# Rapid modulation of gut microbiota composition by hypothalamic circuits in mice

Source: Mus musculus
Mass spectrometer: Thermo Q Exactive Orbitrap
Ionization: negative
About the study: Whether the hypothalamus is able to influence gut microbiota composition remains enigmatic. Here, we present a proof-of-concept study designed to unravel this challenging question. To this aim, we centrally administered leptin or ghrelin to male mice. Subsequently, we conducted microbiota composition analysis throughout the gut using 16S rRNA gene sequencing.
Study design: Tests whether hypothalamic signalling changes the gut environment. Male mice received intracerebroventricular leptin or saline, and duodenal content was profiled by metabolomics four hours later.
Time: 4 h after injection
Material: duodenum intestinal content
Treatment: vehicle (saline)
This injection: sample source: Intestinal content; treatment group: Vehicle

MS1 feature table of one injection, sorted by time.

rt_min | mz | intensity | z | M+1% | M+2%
0.18 | 186.8925 | 4.4e4 | - | - | -
0.18 | 193.8800 | 4.3e4 | - | - | -
0.18 | 178.0269 | 3.4e4 | - | - | -
0.24 | 90.9972 | 5.4e4 | - | - | -
0.24 | 146.0470 | 4.9e4 | - | - | -
0.24 | 96.9230 | 4.5e4 | - | - | -
0.24 | 207.0517 | 4.0e4 | - | - | -
0.24 | 172.9423 | 3.8e4 | - | - | -
0.24 | 154.8819 | 2.2e4 | - | - | -
0.24 | 157.0128 | 1.6e4 | - | - | -
0.30 | 108.9032 | 1.5e5 | - | - | -
0.30 | 150.8877 | 6.1e4 | - | - | -
0.30 | 104.9550 | 5.8e4 | - | - | -
0.30 | 127.9405 | 3.1e4 | - | - | -
0.30 | 331.9184 | 2.0e4 | - | - | -
0.35 | 171.0674 | 4.0e4 | - | - | -
0.35 | 87.9732 | 3.9e4 | - | - | -
0.35 | 174.9649 | 2.4e4 | - | - | -
0.35 | 134.9770 | 1.7e4 | - | - | -
0.41 | 94.9259 | 2.7e5 | - | - | -
0.41 | 183.0020 | 9.8e4 | - | - | -
0.41 | 159.0673 | 4.6e4 | - | - | -
0.41 | 211.9139 | 4.2e4 | - | - | -
0.41 | 130.0522 | 3.3e4 | - | - | -
0.41 | 173.0473 | 2.8e4 | - | - | -
0.41 | 126.8822 | 2.5e4 | - | - | -
0.41 | 221.0016 | 2.1e4 | - | - | -
0.41 | 132.0216 | 1.7e4 | - | - | -
0.46 | 110.9003 | 1.1e5 | - | - | -
0.46 | 179.9036 | 7.7e4 | - | - | -
0.46 | 742.5405 | 1.8e4 | - | - | -
0.52 | 121.9453 | 6.4e5 | - | - | -
0.52 | 182.9827 | 3.2e5 | - | - | -
0.52 | 177.9067 | 1.1e5 | - | - | -
0.52 | 112.9825 | 5.6e4 | - | - | -
0.52 | 161.0467 | 5.4e4 | - | - | -
0.52 | 154.0157 | 4.8e4 | - | - | -
0.52 | 91.0150 | 4.0e4 | - | - | -
0.52 | 118.0523 | 3.2e4 | - | - | -
0.52 | 329.9226 | 2.9e4 | - | - | -
